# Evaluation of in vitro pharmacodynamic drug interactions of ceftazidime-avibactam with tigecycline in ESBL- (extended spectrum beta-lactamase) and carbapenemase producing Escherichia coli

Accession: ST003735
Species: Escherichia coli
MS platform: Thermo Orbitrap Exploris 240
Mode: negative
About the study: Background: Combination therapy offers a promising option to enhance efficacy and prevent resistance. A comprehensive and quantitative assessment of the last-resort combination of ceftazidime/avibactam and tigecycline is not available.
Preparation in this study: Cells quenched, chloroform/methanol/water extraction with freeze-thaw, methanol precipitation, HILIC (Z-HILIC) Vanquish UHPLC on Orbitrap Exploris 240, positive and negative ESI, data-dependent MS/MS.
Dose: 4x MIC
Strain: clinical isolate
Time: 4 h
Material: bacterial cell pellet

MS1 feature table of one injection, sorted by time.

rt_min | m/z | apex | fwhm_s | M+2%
2.78 | 379.1015 | 9.3e4 | 6 | -
2.79 | 61.0182 | 2.1e6 | 11 | -
2.79 | 121.0297 | 1.0e6 | 5 | -
2.80 | 83.0252 | 5.4e5 | 9 | -
2.80 | 309.0259 | 1.7e5 | 8 | 8
2.82 | 192.9901 | 8.4e4 | 11 | -
2.82 | 136.0284 | 7.8e4 | 9 | -
2.83 | 132.8681 | 8.4e5 | 5 | -
2.83 | 171.0082 | 1.0e5 | 9 | -
2.84 | 115.0039 | 1.8e5 | 16 | -
2.84 | 377.2050 | 1.1e5 | 8 | -
2.85 | 61.0183 | 2.0e6 | 3 | -
2.85 | 106.0412 | 1.2e6 | 4 | -
2.85 | 314.2089 | 2.6e5 | 9 | -
2.85 | 71.0139 | 1.0e5 | 23 | -
2.87 | 171.0680 | 1.4e5 | 3 | -
2.87 | 186.0789 | 8.8e4 | 3 | -
2.87 | 198.0789 | 7.4e4 | 3 | -
2.88 | 65.0146 | 1.0e6 | 4 | -
2.88 | 92.0255 | 1.4e5 | 2 | -
2.88 | 145.0523 | 1.2e5 | 5 | -
2.88 | 131.0366 | 1.2e5 | 2 | -
2.88 | 107.0365 | 1.2e5 | 3 | -
2.88 | 90.0099 | 1.0e5 | 4 | -
2.88 | 132.0569 | 1.0e5 | 4 | -
2.88 | 107.0446 | 8.5e4 | 7 | -
2.88 | 130.0413 | 7.8e4 | 3 | -
2.88 | 122.0362 | 7.5e4 | 2 | -
2.88 | 65.9986 | 7.5e4 | 6 | -
2.90 | 132.8681 | 6.8e5 | 7 | -
2.91 | 110.9759 | 3.4e5 | 4 | -
2.92 | 101.0246 | 3.2e5 | 6 | -
2.93 | 65.0146 | 3.1e5 | 6 | -
2.95 | 190.0374 | 1.5e5 | 16 | -
2.95 | 171.8321 | 1.3e5 | 15 | -
2.96 | 167.8370 | 3.8e5 | 6 | -
2.96 | 170.8335 | 3.3e5 | 14 | -
2.96 | 169.8340 | 3.2e5 | 16 | -
2.96 | 251.0789 | 8.6e4 | 7 | -
2.97 | 172.8304 | 1.6e5 | 14 | -
2.97 | 136.8634 | 1.6e5 | 4 | -
2.97 | 172.0982 | 1.1e5 | 10 | -
2.98 | 129.0196 | 1.4e5 | 18 | -
3.00 | 61.0182 | 2.1e6 | 5 | -
3.00 | 107.0365 | 7.8e4 | 4 | -
3.01 | 229.1560 | 1.1e6 | 14 | -
3.01 | 167.8369 | 3.0e5 | 4 | -
3.01 | 168.8365 | 2.1e5 | 14 | -
3.02 | 106.0412 | 1.2e6 | 4 | -
3.02 | 149.0280 | 7.2e4 | 43 | -
3.04 | 182.9218 | 8.4e4 | 16 | -
3.05 | 141.0171 | 1.1e6 | 13 | -
3.05 | 157.0507 | 1.1e5 | 20 | -
3.09 | 132.8680 | 7.0e5 | 6 | -
3.09 | 180.9238 | 2.0e5 | 50 | -
3.11 | 146.9662 | 1.8e6 | 5 | -
3.12 | 61.0182 | 2.1e6 | 4 | -
3.13 | 132.8680 | 6.9e5 | 4 | -
3.13 | 217.8785 | 2.0e5 | 10 | -
3.16 | 162.9401 | 1.6e5 | 9 | -
3.16 | 357.1756 | 8.0e4 | 47 | -
3.17 | 61.0182 | 2.1e6 | 4 | -
3.17 | 243.8995 | 1.3e6 | 7 | 38
3.17 | 221.8749 | 7.0e5 | 7 | -
3.17 | 223.8727 | 3.9e5 | 7 | -
3.17 | 248.8938 | 3.3e5 | 4 | -
3.17 | 195.8555 | 2.1e5 | 11 | -
3.17 | 304.1153 | 1.5e5 | 10 | -
3.17 | 250.8920 | 1.4e5 | 4 | -
3.17 | 225.8701 | 9.5e4 | 7 | -
3.17 | 222.8745 | 9.3e4 | 5 | 102
3.17 | 225.9269 | 8.7e4 | 7 | -
3.17 | 518.8246 | 7.8e4 | 6 | -
3.18 | 198.9045 | 3.1e5 | 6 | -
3.18 | 161.9139 | 2.9e5 | 7 | -
3.18 | 197.8524 | 2.4e5 | 11 | 26
3.18 | 159.8871 | 1.8e5 | 7 | -
3.18 | 433.8473 | 1.3e5 | 7 | -
3.18 | 240.9023 | 1.2e5 | 6 | -
3.18 | 231.9437 | 1.0e5 | 6 | -
3.18 | 449.8211 | 7.2e4 | 6 | -
3.19 | 132.8680 | 6.6e5 | 16 | -
3.19 | 417.8734 | 1.1e5 | 7 | -
3.20 | 194.8559 | 2.7e5 | 11 | -
3.20 | 136.8634 | 1.8e5 | 13 | -
3.20 | 196.8531 | 1.7e5 | 12 | -
3.20 | 330.2039 | 1.1e5 | 28 | -
3.22 | 61.0182 | 1.9e6 | 3 | -
3.23 | 106.0412 | 1.8e6 | 3 | -
3.23 | 65.0146 | 4.5e5 | 9 | -
3.23 | 145.0522 | 1.1e5 | 3 | -
3.23 | 132.0569 | 1.0e5 | 3 | -
3.23 | 130.0413 | 8.5e4 | 3 | -
3.26 | 167.8369 | 4.5e5 | 4 | -
3.26 | 136.8634 | 1.9e5 | 6 | -
3.28 | 340.2247 | 8.4e4 | 12 | -
3.29 | 106.0412 | 1.5e6 | 4 | -
3.29 | 129.0559 | 2.8e5 | 15 | -
3.30 | 167.8369 | 5.0e5 | 4 | -
3.30 | 171.8321 | 1.6e5 | 26 | -
3.32 | 61.0182 | 1.9e6 | 3 | -
3.32 | 65.0146 | 4.6e5 | 6 | -
3.32 | 109.0409 | 2.4e5 | 4 | -
3.32 | 107.0365 | 1.8e5 | 4 | -
3.32 | 124.0518 | 1.4e5 | 4 | -
3.32 | 145.0522 | 1.4e5 | 4 | -
3.32 | 171.0679 | 1.3e5 | 4 | -
3.32 | 132.0569 | 1.2e5 | 4 | -
3.32 | 159.0679 | 1.0e5 | 3 | -
3.32 | 130.0413 | 9.0e4 | 3 | -
3.32 | 120.0569 | 8.9e4 | 4 | -
3.32 | 163.0628 | 8.2e4 | 5 | -
3.32 | 194.9740 | 7.8e4 | 4 | -
3.33 | 83.0252 | 6.4e5 | 22 | -
3.33 | 172.8303 | 1.2e5 | 28 | -
3.33 | 186.0788 | 8.5e4 | 4 | -
3.33 | 133.0522 | 8.1e4 | 4 | -
3.33 | 157.0524 | 7.4e4 | 4 | -
3.34 | 141.0171 | 1.1e6 | 9 | -
3.34 | 153.0196 | 7.4e4 | 21 | -
3.35 | 169.8339 | 4.7e5 | 22 | -
3.35 | 99.0089 | 3.1e5 | 7 | -
3.35 | 136.8634 | 1.5e5 | 6 | -
3.38 | 61.0182 | 2.1e6 | 12 | -
3.38 | 131.0352 | 1.6e5 | 11 | -
3.40 | 61.0182 | 2.0e6 | 3 | -
3.42 | 61.9891 | 9.2e4 | 3 | -
3.43 | 171.0680 | 1.1e5 | 4 | -
3.43 | 293.1510 | 9.6e4 | 13 | -
3.43 | 186.0788 | 8.6e4 | 4 | -
3.43 | 157.0523 | 7.9e4 | 4 | -
3.45 | 275.1040 | 1.4e5 | 9 | -
3.47 | 208.9348 | 1.1e5 | 27 | -
3.48 | 132.8680 | 6.2e5 | 5 | -
3.48 | 168.8365 | 1.6e5 | 29 | -
3.49 | 61.0182 | 2.1e6 | 2 | -
3.49 | 167.8369 | 4.2e5 | 3 | -
3.49 | 136.8634 | 1.6e5 | 15 | -
3.49 | 196.9946 | 7.9e4 | 86 | -
3.50 | 73.0296 | 1.0e6 | 35 | -
3.51 | 61.0182 | 2.0e6 | 2 | -
3.52 | 107.0365 | 1.1e5 | 8 | -
3.52 | 145.0522 | 1.1e5 | 3 | -
3.52 | 203.9397 | 1.1e5 | 12 | -
3.52 | 107.0446 | 1.0e5 | 5 | -
3.52 | 132.0569 | 9.5e4 | 7 | -
3.52 | 186.0788 | 9.3e4 | 2 | -
3.52 | 163.0628 | 7.3e4 | 6 | -
3.53 | 61.0182 | 2.1e6 | 2 | -
3.55 | 65.0146 | 6.5e5 | 5 | -
3.55 | 170.8335 | 2.2e5 | 29 | -
3.55 | 232.9249 | 1.2e5 | 29 | -
3.55 | 90.0099 | 7.9e4 | 3 | -
3.56 | 141.0171 | 1.2e6 | 21 | -
3.57 | 61.0182 | 2.0e6 | 4 | -
3.57 | 106.0412 | 1.1e6 | 4 | -
3.57 | 167.8369 | 3.8e5 | 6 | -
3.57 | 171.0680 | 1.5e5 | 3 | -
3.57 | 157.0523 | 1.0e5 | 3 | -
3.57 | 194.9740 | 8.2e4 | 3 | -
3.57 | 159.0680 | 7.8e4 | 3 | -
3.59 | 73.0296 | 1.1e6 | 3 | -
3.59 | 116.9287 | 2.9e5 | 28 | -
3.59 | 172.9581 | 1.6e5 | 84 | -
3.61 | 61.0182 | 2.0e6 | 2 | -
3.62 | 167.8369 | 2.9e5 | 4 | -
3.63 | 61.0182 | 2.0e6 | 3 | -
3.63 | 132.8680 | 6.2e5 | 4 | -
3.67 | 73.0296 | 1.1e6 | 6 | -
3.67 | 171.0679 | 1.3e5 | 5 | -
3.67 | 107.0365 | 1.2e5 | 4 | -
3.67 | 107.0446 | 9.8e4 | 2 | -
3.67 | 145.0522 | 9.8e4 | 4 | -
3.67 | 132.0569 | 9.7e4 | 5 | -
3.67 | 120.0569 | 9.0e4 | 4 | -
3.67 | 159.0680 | 8.4e4 | 3 | -
3.67 | 163.0628 | 7.8e4 | 5 | -
3.68 | 170.0921 | 4.5e5 | 7 | -
3.69 | 136.8634 | 1.7e5 | 9 | -
3.70 | 106.0412 | 1.7e6 | 3 | -
3.70 | 158.9393 | 1.0e5 | 166 | -
3.72 | 61.0182 | 2.1e6 | 4 | -
3.74 | 179.0353 | 7.9e4 | 10 | -
3.74 | 169.0621 | 7.8e4 | 11 | -
3.75 | 132.8681 | 6.0e5 | 6 | -
3.75 | 155.0020 | 5.3e5 | 93 | -
3.75 | 152.0297 | 3.4e5 | 6 | -
3.76 | 61.0182 | 2.1e6 | 4 | -
3.76 | 73.0296 | 1.1e6 | 7 | -
3.76 | 293.1510 | 8.0e4 | 13 | -
3.77 | 236.0040 | 2.2e5 | 16 | -
3.78 | 241.1197 | 1.9e6 | 12 | 1
3.78 | 106.0412 | 6.9e5 | 3 | -
3.78 | 304.1154 | 2.4e5 | 11 | -
3.80 | 61.0182 | 2.0e6 | 2 | -
3.80 | 141.0172 | 1.1e6 | 11 | -
3.80 | 152.0297 | 3.9e5 | 4 | -
3.80 | 152.0235 | 1.1e5 | 13 | -
3.81 | 65.0146 | 5.4e5 | 11 | -
3.81 | 109.0409 | 2.8e5 | 5 | -
3.81 | 325.0420 | 2.6e5 | 11 | -
3.81 | 107.0365 | 2.0e5 | 4 | -
3.81 | 124.0518 | 1.8e5 | 4 | -
3.81 | 145.0523 | 1.8e5 | 3 | -
3.81 | 132.0570 | 1.4e5 | 4 | -
3.81 | 108.0205 | 1.3e5 | 13 | -
3.81 | 107.0446 | 1.3e5 | 4 | -
3.81 | 92.0256 | 1.2e5 | 4 | -
3.81 | 130.0413 | 1.1e5 | 3 | -
3.81 | 131.0366 | 9.8e4 | 4 | -
3.81 | 120.0569 | 9.2e4 | 5 | -
3.81 | 159.0680 | 9.2e4 | 4 | -
3.81 | 118.0413 | 9.1e4 | 4 | -
3.82 | 214.0221 | 3.8e5 | 17 | -
3.82 | 250.9517 | 1.9e5 | 14 | -
3.82 | 341.0160 | 9.7e4 | 11 | -
3.82 | 248.9249 | 8.3e4 | 14 | -
3.83 | 215.1404 | 9.0e4 | 14 | -
3.85 | 133.0522 | 7.3e4 | 6 | -
3.86 | 348.1606 | 1.4e5 | 16 | -
3.87 | 61.0182 | 2.1e6 | 3 | -
3.87 | 73.0296 | 1.2e6 | 5 | -
3.87 | 132.8681 | 5.6e5 | 4 | -
3.87 | 186.1138 | 1.4e5 | 16 | -
3.87 | 136.8634 | 1.3e5 | 3 | -
3.92 | 171.0679 | 1.8e5 | 3 | -
3.92 | 186.0788 | 1.3e5 | 3 | -
3.92 | 198.0788 | 9.3e4 | 3 | -
3.92 | 159.0678 | 8.2e4 | 4 | -
3.92 | 194.9740 | 8.1e4 | 11 | -
3.96 | 65.0146 | 3.7e5 | 6 | -
3.96 | 87.0089 | 3.2e5 | 4 | -
3.96 | 171.0680 | 9.6e4 | 3 | -
3.96 | 203.9398 | 9.3e4 | 3 | -
3.98 | 73.0296 | 1.1e6 | 6 | -
3.98 | 132.8681 | 4.7e5 | 4 | -
3.98 | 326.2090 | 1.0e5 | 17 | -
3.98 | 117.0559 | 9.1e4 | 19 | -
3.99 | 141.0172 | 1.1e6 | 3 | -
3.99 | 329.1530 | 9.6e4 | 72 | -
3.99 | 147.0664 | 9.2e4 | 52 | -
4.02 | 106.0412 | 1.0e6 | 3 | -
4.02 | 186.0788 | 7.6e4 | 4 | -
4.05 | 171.0680 | 1.1e5 | 5 | -
4.05 | 66.0099 | 7.3e4 | 4 | -
4.06 | 61.0182 | 2.1e6 | 9 | -
4.06 | 106.0412 | 1.4e6 | 2 | -
4.06 | 116.9287 | 2.8e5 | 39 | -
4.06 | 179.0384 | 1.3e5 | 39 | -
4.06 | 304.9793 | 1.2e5 | 40 | -
4.06 | 107.0365 | 9.2e4 | 2 | -
4.07 | 194.9061 | 3.7e5 | 36 | -
4.08 | 316.1881 | 1.7e5 | 15 | -
4.09 | 87.0088 | 1.2e6 | 6 | -
4.09 | 132.8681 | 4.5e5 | 10 | -
4.12 | 87.0088 | 1.4e6 | 12 | 1
4.12 | 227.1040 | 1.4e5 | 21 | -
4.13 | 83.0252 | 8.1e5 | 38 | -
4.13 | 65.0146 | 6.8e5 | 8 | -
4.13 | 109.0409 | 4.4e5 | 3 | -
4.13 | 91.0303 | 3.1e5 | 4 | -
4.13 | 107.0365 | 3.0e5 | 3 | -
4.13 | 145.0522 | 2.6e5 | 3 | -
4.13 | 124.0518 | 2.5e5 | 3 | -
4.13 | 132.0569 | 2.3e5 | 3 | -
4.13 | 130.0413 | 1.6e5 | 3 | -
4.13 | 92.0255 | 1.5e5 | 4 | -
4.13 | 120.0569 | 1.5e5 | 3 | -
4.13 | 118.0412 | 1.3e5 | 3 | -
4.13 | 163.0628 | 1.2e5 | 5 | -
4.13 | 131.0365 | 1.1e5 | 4 | -
4.13 | 133.0522 | 1.1e5 | 4 | -
4.13 | 159.0680 | 1.1e5 | 3 | -
4.13 | 148.0518 | 1.1e5 | 3 | -
4.13 | 121.0521 | 9.9e4 | 4 | -
4.13 | 136.0518 | 9.7e4 | 4 | -
4.13 | 82.0299 | 9.1e4 | 4 | -
4.13 | 65.9986 | 8.8e4 | 4 | -
4.13 | 150.0675 | 8.5e4 | 4 | -
4.13 | 122.0362 | 8.4e4 | 3 | -
4.13 | 123.0566 | 8.4e4 | 4 | -
4.13 | 105.0460 | 8.2e4 | 5 | -
4.13 | 110.0362 | 7.4e4 | 4 | -
4.14 | 61.0182 | 2.0e6 | 3 | -
4.14 | 87.0088 | 1.4e6 | 2 | 1
4.14 | 171.0679 | 1.3e5 | 3 | -
4.14 | 157.0523 | 1.2e5 | 3 | -
4.14 | 236.9531 | 1.1e5 | 74 | -
4.14 | 186.0788 | 1.1e5 | 3 | -
4.14 | 225.0897 | 7.5e4 | 3 | -
4.15 | 106.0412 | 2.1e6 | 3 | -
4.16 | 65.0146 | 4.2e5 | 4 | -
4.18 | 61.0182 | 2.1e6 | 4 | -
4.20 | 141.0171 | 1.1e6 | 14 | -
4.21 | 132.8680 | 4.8e5 | 3 | -
4.21 | 283.0686 | 1.4e5 | 11 | -
4.21 | 179.0383 | 1.3e5 | 9 | -
4.23 | 61.0181 | 2.1e6 | 3 | -
4.24 | 132.8680 | 4.9e5 | 2 | -
4.26 | 83.0252 | 4.4e5 | 5 | -
4.27 | 61.0182 | 2.1e6 | 8 | -
4.27 | 203.9397 | 7.7e4 | 3 | -
4.29 | 186.0787 | 8.3e4 | 5 | -
4.29 | 157.0523 | 7.8e4 | 6 | -
4.32 | 171.0679 | 1.5e5 | 4 | -
4.32 | 133.9920 | 1.0e5 | 82 | -
4.34 | 132.8680 | 5.9e5 | 5 | -
4.36 | 330.0696 | 1.2e5 | 11 | -
4.38 | 106.0412 | 1.4e6 | 3 | -
4.38 | 83.0252 | 5.6e5 | 30 | -
4.38 | 65.0146 | 4.1e5 | 12 | -
4.38 | 107.0365 | 1.2e5 | 3 | -
4.38 | 145.0522 | 8.1e4 | 3 | -
4.39 | 61.0182 | 2.1e6 | 6 | -
4.39 | 141.0171 | 1.1e6 | 8 | -
4.39 | 349.0772 | 7.2e4 | 11 | -
4.40 | 217.0178 | 9.2e4 | 8 | -
4.41 | 130.0875 | 3.4e5 | 17 | -
4.42 | 61.0182 | 2.0e6 | 3 | -
4.43 | 179.0384 | 1.3e5 | 8 | -
4.45 | 132.8681 | 6.0e5 | 3 | -
4.45 | 60.0167 | 8.5e4 | 2 | -
4.46 | 61.0182 | 2.1e6 | 8 | -
4.46 | 141.0171 | 1.2e6 | 4 | -
4.47 | 85.0296 | 1.5e5 | 59 | -
4.47 | 136.8634 | 1.4e5 | 36 | -
4.48 | 137.1047 | 1.5e6 | 20 | -
4.48 | 170.8335 | 3.9e5 | 32 | -
4.50 | 61.0182 | 2.1e6 | 4 | -
4.50 | 261.1247 | 5.1e5 | 14 | -
4.52 | 141.0171 | 1.2e6 | 4 | -
4.52 | 106.0412 | 6.8e5 | 3 | -
4.52 | 146.9662 | 6.4e5 | 38 | -
4.52 | 65.0146 | 3.4e5 | 9 | -
4.52 | 179.0384 | 1.3e5 | 14 | -
4.54 | 170.8335 | 5.3e5 | 3 | -
4.55 | 73.0296 | 3.1e5 | 6 | -
4.56 | 241.1197 | 1.6e5 | 13 | -
4.57 | 259.0760 | 1.7e5 | 11 | -
4.59 | 141.0171 | 1.4e6 | 3 | -
4.59 | 170.8335 | 7.2e5 | 3 | -
4.60 | 156.9911 | 3.7e5 | 24 | -
4.60 | 180.9238 | 2.2e5 | 53 | -
4.63 | 132.8680 | 6.7e5 | 9 | -
4.63 | 65.0146 | 2.7e5 | 4 | -
4.64 | 182.9218 | 9.1e4 | 30 | -
4.65 | 73.0296 | 3.9e5 | 3 | -
4.66 | 146.9662 | 9.0e5 | 8 | -
4.67 | 61.0182 | 2.1e6 | 11 | -
4.68 | 170.8335 | 9.8e5 | 6 | -
4.68 | 132.8680 | 7.0e5 | 3 | -
4.68 | 73.0296 | 4.7e5 | 4 | -
4.69 | 168.8365 | 6.7e5 | 18 | -
4.69 | 172.8304 | 4.7e5 | 18 | -
4.69 | 130.0875 | 4.2e5 | 23 | -
4.69 | 174.8293 | 2.0e5 | 17 | -
4.71 | 146.9661 | 1.1e6 | 3 | -
4.71 | 201.8485 | 8.3e4 | 13 | -
4.72 | 195.8554 | 4.0e5 | 14 | -
4.72 | 106.0412 | 2.5e5 | 3 | -
4.72 | 174.8274 | 9.0e4 | 14 | 70
4.73 | 170.8335 | 9.9e5 | 5 | 13
4.73 | 197.8524 | 4.7e5 | 13 | 27
4.74 | 73.0296 | 7.4e5 | 5 | -
4.74 | 169.0888 | 1.8e5 | 35 | -
4.77 | 61.0182 | 2.2e6 | 3 | -
4.78 | 141.0171 | 1.4e6 | 13 | -
4.79 | 132.8680 | 8.1e5 | 8 | -
4.81 | 61.0182 | 2.2e6 | 4 | -
4.81 | 171.0954 | 4.5e5 | 6 | -
4.81 | 115.0402 | 1.9e5 | 14 | -
4.81 | 170.0871 | 8.0e4 | 7 | -
4.82 | 169.0887 | 4.1e5 | 4 | -
4.83 | 106.0412 | 4.4e5 | 2 | -
4.83 | 83.0252 | 4.2e5 | 68 | -
4.83 | 153.0655 | 4.0e5 | 4 | -
4.84 | 146.9661 | 1.6e6 | 6 | -
4.84 | 73.0296 | 8.3e5 | 8 | -
4.84 | 130.0875 | 4.6e5 | 4 | -
4.85 | 268.1781 | 7.3e4 | 12 | -
4.86 | 61.0182 | 2.1e6 | 4 | -
4.88 | 150.0423 | 1.5e6 | 7 | -
4.88 | 343.1237 | 1.4e5 | 8 | -
4.89 | 359.0978 | 9.7e4 | 8 | -
4.90 | 146.9661 | 2.1e6 | 4 | -
4.90 | 281.2488 | 7.9e5 | 342 | -
4.90 | 170.0870 | 3.2e5 | 8 | -
4.90 | 123.9023 | 2.3e5 | 170 | -
4.90 | 170.1217 | 1.8e5 | 4 | -
4.90 | 241.1196 | 7.8e4 | 10 | -
4.91 | 170.0854 | 1.2e5 | 11 | -
4.91 | 228.0507 | 1.1e5 | 17 | -
4.92 | 153.0655 | 1.3e6 | 5 | -
4.92 | 132.8680 | 9.1e5 | 6 | -
4.92 | 73.0296 | 7.9e5 | 6 | -
4.92 | 136.8634 | 2.2e5 | 36 | -
4.92 | 170.0630 | 1.5e5 | 4 | -
4.92 | 271.0435 | 9.6e4 | 17 | -
4.93 | 344.0576 | 1.3e5 | 12 | -
4.94 | 61.0182 | 2.3e6 | 3 | -
